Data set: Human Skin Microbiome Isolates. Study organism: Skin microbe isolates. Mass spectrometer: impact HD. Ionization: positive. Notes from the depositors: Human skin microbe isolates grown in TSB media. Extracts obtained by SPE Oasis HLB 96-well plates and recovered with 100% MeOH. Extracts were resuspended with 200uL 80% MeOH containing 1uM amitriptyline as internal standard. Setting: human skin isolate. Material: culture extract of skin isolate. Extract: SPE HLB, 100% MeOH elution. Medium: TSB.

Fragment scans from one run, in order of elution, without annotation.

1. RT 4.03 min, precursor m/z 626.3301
> 70.0293 -> I=63
> 116.0418 -> I=111
> 183.1287 -> I=391
> 184.1315 -> I=70
> 188.0260 -> I=95
> 206.0376 -> I=128
> 211.1261 -> I=224
> 212.1281 -> I=46
> 229.1380 -> I=101
> 273.1211 -> I=575
> 274.1240 -> I=103
> 301.1169 -> I=310
> 302.1201 -> I=61
> 326.1964 -> I=65
> 398.1750 -> I=80
> 476.9904 -> I=37
> 478.9875 -> I=52
> 540.0034 -> I=41
> 541.0051 -> I=121
> 542.0065 -> I=33
> 559.0205 -> I=45
> 622.0274 -> I=51
> 623.0316 -> I=1000
> 624.0336 -> I=245

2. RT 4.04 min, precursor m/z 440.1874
> 167.0382 -> I=72
> 185.0508 -> I=226
> 186.0528 -> I=38
> 195.0356 -> I=53
> 212.0628 -> I=40
> 213.0477 -> I=215
> 214.0510 -> I=44
> 224.0673 -> I=30
> 262.1198 -> I=40
> 266.1144 -> I=62
> 280.1312 -> I=1000
> 281.1341 -> I=247
> 308.1283 -> I=83

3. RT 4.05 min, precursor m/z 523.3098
> 70.0299 -> I=504
> 86.0629 -> I=90
> 110.0430 -> I=86
> 116.0418 -> I=306
> 120.0546 -> I=97
> 153.0656 -> I=61
> 156.0536 -> I=70
> 169.1125 -> I=404
> 184.1134 -> I=162
> 185.0487 -> I=59
> 197.1107 -> I=252
> 212.1056 -> I=76
> 213.1424 -> I=90
> 215.1208 -> I=98
> 217.1172 -> I=146
> 227.1044 -> I=69
> 229.1390 -> I=115
> 230.1392 -> I=61
> 238.0809 -> I=244
> 245.1102 -> I=117
> 264.0957 -> I=67
> 266.0796 -> I=212
> 266.1171 -> I=76
> 267.1107 -> I=78
> 280.0961 -> I=65
> 280.1324 -> I=86
> 292.0991 -> I=63
> 296.0826 -> I=61
> 309.1696 -> I=1000
> 310.1068 -> I=65
> 310.1712 -> I=178
> 315.1343 -> I=58
> 345.1485 -> I=110
> 455.2580 -> I=66
> 521.2986 -> I=187
> 521.3420 -> I=315

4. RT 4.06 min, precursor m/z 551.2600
> 147.0523 -> I=50
> 185.0508 -> I=77
> 195.0360 -> I=32
> 213.0470 -> I=100
> 244.1134 -> I=109
> 264.0992 -> I=343
> 265.1021 -> I=44
> 280.1312 -> I=1000
> 281.1343 -> I=230
> 292.0946 -> I=136
> 308.1277 -> I=307
> 309.1308 -> I=82

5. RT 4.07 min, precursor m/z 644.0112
> 70.0292 -> I=227
> 86.0627 -> I=107
> 116.0415 -> I=199
> 120.0529 -> I=72
> 126.0276 -> I=46
> 129.0775 -> I=56
> 148.9895 -> I=52
> 169.1106 -> I=61
> 183.1295 -> I=274
> 184.1317 -> I=53
> 197.1089 -> I=70
> 211.1250 -> I=207
> 212.1267 -> I=59
> 215.1208 -> I=53
> 220.0940 -> I=140
> 227.0983 -> I=78
> 229.1379 -> I=344
> 230.1398 -> I=62
> 244.1132 -> I=89
> 245.1160 -> I=47
> 255.0944 -> I=49
> 263.1247 -> I=74
> 287.1737 -> I=1000
> 288.1771 -> I=447
> 289.1778 -> I=62
> 303.0994 -> I=88
> 315.1695 -> I=295
> 316.1702 -> I=84
> 326.1953 -> I=96
> 327.1933 -> I=55
> 344.1709 -> I=82
> 360.1854 -> I=46
> 455.2621 -> I=49
> 583.3297 -> I=48
> 641.3342 -> I=67
> 644.0057 -> I=157

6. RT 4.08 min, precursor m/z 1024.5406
> 70.0287 -> I=107
> 148.0368 -> I=60
> 229.1369 -> I=134
> 245.0975 -> I=503
> 246.1019 -> I=84
> 295.1535 -> I=683
> 296.1566 -> I=110
> 314.1741 -> I=189
> 326.1940 -> I=70
> 342.1696 -> I=146
> 355.1521 -> I=159
> 356.1385 -> I=140
> 360.1819 -> I=62
> 373.1618 -> I=181
> 392.2108 -> I=750
> 393.2130 -> I=194
> 427.2638 -> I=105
> 455.2567 -> I=131
> 472.2836 -> I=76
> 486.2672 -> I=66
> 511.2878 -> I=289
> 512.2911 -> I=123
> 539.2842 -> I=1000
> 540.2871 -> I=358
> 541.2874 -> I=61
> 583.3241 -> I=517
> 584.3287 -> I=195
> 624.3843 -> I=71
> 652.3726 -> I=650
> 653.3759 -> I=284
> 654.3899 -> I=65
> 669.3958 -> I=76
> 780.4297 -> I=257
> 781.4307 -> I=121
> 827.4360 -> I=110
> 828.4333 -> I=81

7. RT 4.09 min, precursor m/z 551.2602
> 147.0519 -> I=50
> 185.0511 -> I=59
> 195.0360 -> I=30
> 213.0479 -> I=94
> 244.1131 -> I=95
> 264.0992 -> I=180
> 280.1313 -> I=1000
> 281.1347 -> I=216
> 292.0945 -> I=68
> 308.1280 -> I=272
> 309.1312 -> I=79

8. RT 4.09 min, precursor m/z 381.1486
> 77.0042 -> I=42
> 105.0037 -> I=1000
> 106.0075 -> I=87
> 146.0104 -> I=116
> 185.0504 -> I=35
> 186.0810 -> I=38
> 209.0990 -> I=58
> 213.0486 -> I=31
> 231.1069 -> I=225
> 280.1318 -> I=43
> 304.1089 -> I=49
> 381.1481 -> I=197

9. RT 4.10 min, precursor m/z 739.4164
> 70.0281 -> I=61
> 116.0430 -> I=34
> 183.1283 -> I=205
> 188.0252 -> I=36
> 206.0355 -> I=61
> 211.1258 -> I=134
> 229.1379 -> I=1000
> 230.1409 -> I=125
> 245.1028 -> I=59
> 273.1214 -> I=633
> 274.1249 -> I=91
> 301.1180 -> I=708
> 302.1218 -> I=127
> 326.1997 -> I=35
> 360.1873 -> I=34
> 398.1746 -> I=318
> 399.1805 -> I=112
> 407.2005 -> I=93
> 408.2030 -> I=31
> 439.2869 -> I=83
> 440.2915 -> I=33
> 644.0118 -> I=139

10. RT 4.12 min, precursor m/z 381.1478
> 95.0178 -> I=47
> 105.0033 -> I=1000
> 106.0066 -> I=114
> 146.0103 -> I=141
> 163.0396 -> I=42
> 185.0513 -> I=45
> 186.0870 -> I=37
> 209.0990 -> I=79
> 231.1070 -> I=211
> 237.0968 -> I=34
> 280.1315 -> I=40
> 304.1093 -> I=51
> 381.1458 -> I=157

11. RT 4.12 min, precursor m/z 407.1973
> 70.0299 -> I=9
> 120.0527 -> I=17
> 130.9726 -> I=7
> 148.9865 -> I=9
> 164.9620 -> I=11
> 167.0009 -> I=10
> 197.1123 -> I=9
> 206.0326 -> I=8
> 211.1212 -> I=16
> 245.1026 -> I=10
> 272.0993 -> I=7
> 277.0992 -> I=7
> 301.1198 -> I=7
> 308.1086 -> I=12
> 347.1347 -> I=7
> 350.1185 -> I=8
> 351.1328 -> I=157
> 352.1351 -> I=27
> 365.1033 -> I=7
> 405.2217 -> I=16
> 405.2515 -> I=16
> 407.1969 -> I=1000

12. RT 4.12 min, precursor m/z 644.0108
> 70.0294 -> I=261
> 86.0633 -> I=233
> 116.0419 -> I=404
> 120.0513 -> I=351
> 136.0513 -> I=154
> 183.1270 -> I=325
> 211.1283 -> I=392
> 213.1061 -> I=166
> 215.1187 -> I=181
> 217.1160 -> I=227
> 227.0953 -> I=184
> 229.1383 -> I=853
> 230.1407 -> I=168
> 245.1012 -> I=242
> 255.0982 -> I=497
> 267.1200 -> I=159
> 280.1309 -> I=587
> 287.1292 -> I=152
> 287.1737 -> I=271
> 288.1784 -> I=296
> 308.1277 -> I=328
> 326.1983 -> I=261
> 342.1704 -> I=163
> 344.1718 -> I=216
> 345.1684 -> I=154
> 348.1817 -> I=223
> 383.1590 -> I=177
> 417.2033 -> I=229
> 434.2250 -> I=186
> 461.2651 -> I=238
> 495.2569 -> I=163
> 531.2779 -> I=1000
> 532.2781 -> I=186
> 641.2850 -> I=212
> 642.3108 -> I=165
> 644.0116 -> I=511

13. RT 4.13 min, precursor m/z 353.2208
> 70.0295 -> I=61
> 119.0587 -> I=72
> 130.0409 -> I=47
> 130.9754 -> I=72
> 143.0575 -> I=96
> 148.9858 -> I=94
> 157.0585 -> I=45
> 172.0458 -> I=50
> 184.9657 -> I=44
> 185.1108 -> I=121
> 203.0878 -> I=43
> 208.0946 -> I=113
> 223.0320 -> I=63
> 230.0519 -> I=44
> 254.1023 -> I=121
> 263.1091 -> I=46
> 274.0807 -> I=72
> 335.2106 -> I=139
> 351.2057 -> I=199
> 353.2208 -> I=1000

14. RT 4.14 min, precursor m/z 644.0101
> 70.0295 -> I=899
> 110.0415 -> I=211
> 116.0431 -> I=513
> 120.0543 -> I=181
> 129.0771 -> I=177
> 130.9747 -> I=182
> 143.0580 -> I=181
> 155.0590 -> I=181
> 169.1114 -> I=303
> 183.1268 -> I=648
> 184.1303 -> I=197
> 197.1098 -> I=186
> 199.0839 -> I=162
> 211.1268 -> I=336
> 213.1037 -> I=161
> 215.1217 -> I=188
> 226.1003 -> I=204
> 227.0847 -> I=164
> 229.1379 -> I=1000
> 245.1050 -> I=249
> 255.0986 -> I=233
> 263.1249 -> I=300
> 280.1302 -> I=596
> 281.1312 -> I=197
> 292.1566 -> I=426
> 310.1748 -> I=181
> 320.1524 -> I=206
> 326.1972 -> I=195
> 348.1780 -> I=328
> 369.1877 -> I=244
> 417.2062 -> I=538
> 461.2704 -> I=435
> 531.2808 -> I=878
> 532.2816 -> I=394
> 641.3176 -> I=244
> 644.0095 -> I=603

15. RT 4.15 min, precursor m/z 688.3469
> 70.0283 -> I=35
> 116.0421 -> I=71
> 183.1282 -> I=390
> 184.1307 -> I=41
> 211.1259 -> I=381
> 212.1283 -> I=49
> 229.1379 -> I=87
> 240.0618 -> I=31
> 268.0583 -> I=94
> 326.1969 -> I=195
> 327.1997 -> I=34
> 335.1404 -> I=1000
> 336.1426 -> I=184
> 337.1418 -> I=37
> 363.1367 -> I=427
> 364.1379 -> I=115
> 460.1929 -> I=107
> 461.1965 -> I=37

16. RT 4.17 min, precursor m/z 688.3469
> 70.0295 -> I=42
> 116.0424 -> I=102
> 183.1287 -> I=416
> 184.1307 -> I=50
> 211.1256 -> I=345
> 212.1285 -> I=52
> 229.1373 -> I=83
> 240.0593 -> I=33
> 268.0584 -> I=106
> 326.1970 -> I=122
> 335.1403 -> I=1000
> 336.1439 -> I=216
> 337.1481 -> I=30
> 363.1357 -> I=429
> 364.1388 -> I=119
> 460.1931 -> I=100
> 461.1944 -> I=43

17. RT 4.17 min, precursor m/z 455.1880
> 167.0377 -> I=109
> 185.0497 -> I=340
> 186.0529 -> I=35
> 195.0347 -> I=89
> 212.0635 -> I=121
> 213.0477 -> I=272
> 214.0505 -> I=40
> 280.1313 -> I=1000
> 281.1344 -> I=235
> 296.0903 -> I=425
> 297.0935 -> I=105
> 308.1277 -> I=49
> 324.0854 -> I=56

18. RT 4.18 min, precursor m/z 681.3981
> 116.0420 -> I=191
> 169.1116 -> I=429
> 183.1301 -> I=116
> 197.1093 -> I=649
> 198.1118 -> I=129
> 211.1049 -> I=98
> 211.1269 -> I=91
> 211.1626 -> I=173
> 215.1214 -> I=103
> 223.1265 -> I=234
> 229.1348 -> I=178
> 239.1610 -> I=136
> 243.1345 -> I=169
> 244.1145 -> I=68
> 293.1739 -> I=371
> 294.1738 -> I=71
> 312.1802 -> I=331
> 320.1849 -> I=141
> 324.1970 -> I=1000
> 325.2012 -> I=277
> 336.2166 -> I=83
> 342.2067 -> I=254
> 352.1926 -> I=541
> 353.1965 -> I=128
> 370.2051 -> I=112
> 419.2542 -> I=149
> 449.2544 -> I=76
> 451.1922 -> I=150
> 520.3250 -> I=197
> 534.3243 -> I=176
> 548.3218 -> I=391
> 549.3229 -> I=151
> 663.3878 -> I=646
> 664.3915 -> I=366
> 678.3517 -> I=74
> 679.3574 -> I=97

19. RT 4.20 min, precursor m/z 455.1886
> 167.0379 -> I=163
> 185.0509 -> I=356
> 186.0553 -> I=60
> 195.0364 -> I=88
> 212.0634 -> I=92
> 213.0481 -> I=304
> 214.0506 -> I=50
> 262.1178 -> I=53
> 280.1313 -> I=1000
> 281.1351 -> I=289
> 296.0911 -> I=322
> 297.0957 -> I=82
> 308.1263 -> I=76
> 324.0880 -> I=31

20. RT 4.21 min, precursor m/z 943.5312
> 84.9947 -> I=128
> 111.0144 -> I=78
> 129.0281 -> I=101
> 135.0914 -> I=79
> 140.9936 -> I=201
> 147.0396 -> I=182
> 149.1099 -> I=71
> 159.0073 -> I=74
> 163.0343 -> I=130
> 163.1237 -> I=85
> 175.1278 -> I=70
> 177.0177 -> I=124
> 177.1406 -> I=108
> 189.1425 -> I=119
> 195.1555 -> I=80
> 201.1463 -> I=78
> 203.1596 -> I=221
> 205.1383 -> I=80
> 215.1602 -> I=116
> 217.1770 -> I=186
> 219.1571 -> I=112
> 221.1721 -> I=89
> 229.1389 -> I=168
> 233.1716 -> I=133
> 244.1131 -> I=78
> 247.1900 -> I=92
> 315.2580 -> I=77
> 326.1973 -> I=107
> 344.1696 -> I=67
> 383.3232 -> I=96
> 405.3472 -> I=156
> 423.3569 -> I=1000
> 424.3584 -> I=334
> 441.3678 -> I=712
> 442.3690 -> I=300
> 599.3924 -> I=158

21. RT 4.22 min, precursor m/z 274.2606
> 88.0429 -> I=104
> 91.0232 -> I=22
> 105.0389 -> I=16
> 106.0565 -> I=95
> 115.0253 -> I=15
> 120.0532 -> I=28
> 130.9760 -> I=38
> 148.9898 -> I=23
> 191.0665 -> I=18
> 218.0890 -> I=14
> 230.2344 -> I=32
> 256.2490 -> I=196
> 257.2509 -> I=23
> 274.2607 -> I=1000

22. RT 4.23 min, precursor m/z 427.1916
> 167.0374 -> I=123
> 185.0497 -> I=301
> 186.0541 -> I=43
> 195.0333 -> I=63
> 212.0625 -> I=49
> 213.0483 -> I=200
> 214.0524 -> I=42
> 252.0612 -> I=107
> 262.1208 -> I=64
> 268.0946 -> I=87
> 280.1310 -> I=1000
> 281.1335 -> I=243
> 308.1294 -> I=52

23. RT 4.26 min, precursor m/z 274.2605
> 70.0303 -> I=67
> 88.0421 -> I=45
> 91.0220 -> I=33
> 106.0556 -> I=92
> 130.9750 -> I=51
> 178.0559 -> I=52
> 218.0914 -> I=52
> 230.2286 -> I=26
> 231.2263 -> I=26
> 235.1542 -> I=42
> 256.2484 -> I=147
> 274.2605 -> I=1000

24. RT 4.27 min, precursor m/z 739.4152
> 70.0297 -> I=42
> 183.1282 -> I=142
> 211.1263 -> I=85
> 229.1377 -> I=1000
> 230.1414 -> I=122
> 273.1208 -> I=276
> 274.1227 -> I=40
> 301.1183 -> I=246
> 302.1224 -> I=53
> 398.1743 -> I=187
> 399.1794 -> I=49
> 439.2848 -> I=70
> 644.0125 -> I=86

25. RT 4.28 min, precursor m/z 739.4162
> 70.0294 -> I=75
> 183.1285 -> I=204
> 184.1313 -> I=31
> 206.0375 -> I=46
> 211.1261 -> I=135
> 229.1384 -> I=1000
> 230.1409 -> I=131
> 273.1207 -> I=287
> 274.1234 -> I=53
> 301.1172 -> I=346
> 302.1241 -> I=57
> 398.1757 -> I=181
> 399.1788 -> I=50
> 439.2876 -> I=94
> 644.0087 -> I=179
> 645.0187 -> I=38

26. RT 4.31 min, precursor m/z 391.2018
> 130.9763 -> I=18
> 148.9876 -> I=20
> 197.1122 -> I=19
> 280.1305 -> I=12
> 389.2132 -> I=117
> 391.2018 -> I=1000

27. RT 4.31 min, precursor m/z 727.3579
> 116.0418 -> I=76
> 183.1282 -> I=351
> 184.1311 -> I=56
> 211.1259 -> I=465
> 212.1301 -> I=61
> 229.1381 -> I=88
> 307.0702 -> I=95
> 326.1966 -> I=221
> 327.1983 -> I=58
> 374.1524 -> I=1000
> 375.1560 -> I=222
> 376.1600 -> I=43
> 402.1485 -> I=395
> 403.1518 -> I=110
> 499.2046 -> I=52

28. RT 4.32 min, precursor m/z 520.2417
> 86.0643 -> I=79
> 116.0434 -> I=90
> 119.0215 -> I=64
> 130.0403 -> I=54
> 136.0478 -> I=137
> 148.9861 -> I=61
> 167.0002 -> I=54
> 197.1099 -> I=72
> 229.1373 -> I=78
> 231.1063 -> I=52
> 324.1886 -> I=56
> 333.1442 -> I=61
> 358.1269 -> I=178
> 359.1309 -> I=77
> 392.1701 -> I=77
> 407.6693 -> I=128
> 414.6802 -> I=60
> 415.1750 -> I=70
> 425.1837 -> I=92
> 447.1628 -> I=72
> 463.6944 -> I=1000
> 464.2008 -> I=900
> 464.7008 -> I=405
> 465.1960 -> I=57
> 465.6957 -> I=65
> 466.6993 -> I=64
> 497.2328 -> I=69
> 497.7405 -> I=61
> 517.2316 -> I=64
> 517.2631 -> I=83
> 517.3131 -> I=233
> 518.2812 -> I=80
> 518.3159 -> I=133
> 520.2415 -> I=494

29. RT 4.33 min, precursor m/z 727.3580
> 116.0421 -> I=79
> 183.1283 -> I=363
> 184.1317 -> I=57
> 211.1259 -> I=431
> 212.1278 -> I=60
> 229.1390 -> I=86
> 307.0724 -> I=125
> 326.1981 -> I=209
> 327.2008 -> I=35
> 374.1533 -> I=1000
> 375.1562 -> I=277
> 376.1622 -> I=49
> 402.1493 -> I=401
> 403.1507 -> I=105
> 499.2078 -> I=78
> 500.2082 -> I=34

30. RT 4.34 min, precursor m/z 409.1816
> 70.0294 -> I=85
> 105.0044 -> I=105
> 116.0418 -> I=87
> 130.9734 -> I=61
> 148.9883 -> I=109
> 153.0750 -> I=62
> 154.1390 -> I=64
> 167.0372 -> I=85
> 167.0963 -> I=69
> 185.0500 -> I=237
> 195.0344 -> I=54
> 197.1094 -> I=134
> 211.1253 -> I=96
> 213.0483 -> I=205
> 248.1015 -> I=198
> 266.1139 -> I=1000
> 267.1181 -> I=142
> 268.0563 -> I=117
> 287.1096 -> I=68
> 294.1226 -> I=59
> 302.1074 -> I=59
> 335.1402 -> I=92
> 364.1395 -> I=77
> 374.0847 -> I=98
> 382.1535 -> I=67
> 407.2025 -> I=53
